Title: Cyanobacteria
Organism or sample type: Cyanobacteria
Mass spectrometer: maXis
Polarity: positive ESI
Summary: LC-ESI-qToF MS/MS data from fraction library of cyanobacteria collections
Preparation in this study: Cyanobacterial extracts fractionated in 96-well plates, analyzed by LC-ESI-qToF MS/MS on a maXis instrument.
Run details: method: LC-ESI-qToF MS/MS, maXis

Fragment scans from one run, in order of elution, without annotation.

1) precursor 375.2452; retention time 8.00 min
(287.161, 999) (375.251, 985) (246.159, 702) (289.177, 208) (357.241, 174) (263.160, 160) (288.163, 145) (247.161, 124) (181.083, 118) (358.243, 101).

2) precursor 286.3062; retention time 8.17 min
(284.292, 999) (284.332, 550) (222.093, 516) (167.147, 423) (192.191, 389) (230.978, 381) (213.126, 356) (186.085, 347) (127.981, 338) (135.003, 338).

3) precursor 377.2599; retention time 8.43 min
(289.177, 999) (248.175, 965) (359.256, 243) (249.180, 153) (290.182, 131) (247.165, 125) (360.261, 125) (288.165, 113) (263.165, 112) (375.252, 90).

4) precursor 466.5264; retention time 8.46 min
(229.144, 999) (200.144, 918) (277.133, 856) (400.818, 856) (198.051, 816) (226.944, 796) (116.966, 775) (224.137, 775) (233.114, 775) (410.197, 775).

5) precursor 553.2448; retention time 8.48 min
(419.184, 999) (380.280, 657) (338.197, 604) (280.896, 565) (281.924, 565) (386.143, 565) (158.962, 552) (348.134, 539) (427.211, 539) (551.213, 539).

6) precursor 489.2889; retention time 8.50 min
(288.924, 999) (158.965, 717) (487.356, 599) (249.145, 542) (452.786, 474) (216.922, 452) (352.894, 446) (220.934, 435) (424.897, 401) (356.906, 395).

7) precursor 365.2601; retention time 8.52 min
(263.159, 999) (264.167, 396) (251.162, 150) (222.159, 146) (347.256, 104) (193.119, 103) (265.173, 89) (240.171, 88) (151.103, 76) (179.105, 76).

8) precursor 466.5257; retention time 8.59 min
(466.532, 999) (227.963, 81) (263.075, 66) (384.399, 66) (352.879, 64) (310.858, 63) (135.054, 60) (226.969, 59) (354.275, 59) (441.169, 59).

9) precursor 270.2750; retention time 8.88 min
(125.137, 999) (215.127, 903) (139.151, 854) (211.242, 838) (227.101, 773) (223.073, 725) (237.183, 725) (240.237, 709) (230.243, 693) (229.208, 677).

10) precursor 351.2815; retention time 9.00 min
(303.266, 999) (349.182, 762) (302.266, 409) (293.297, 293) (313.290, 278) (331.303, 267) (282.897, 257) (313.207, 242) (189.119, 232) (295.191, 232).

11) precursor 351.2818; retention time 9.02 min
(303.266, 999) (302.257, 615) (297.196, 531) (349.285, 479) (349.177, 378) (158.109, 316) (231.168, 299) (216.920, 265) (124.051, 231) (172.088, 231).

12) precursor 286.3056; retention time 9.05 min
(284.293, 999) (284.332, 275) (263.896, 134) (249.153, 119) (122.066, 109) (275.786, 109) (176.962, 107) (199.135, 107) (189.179, 102) (266.277, 102).
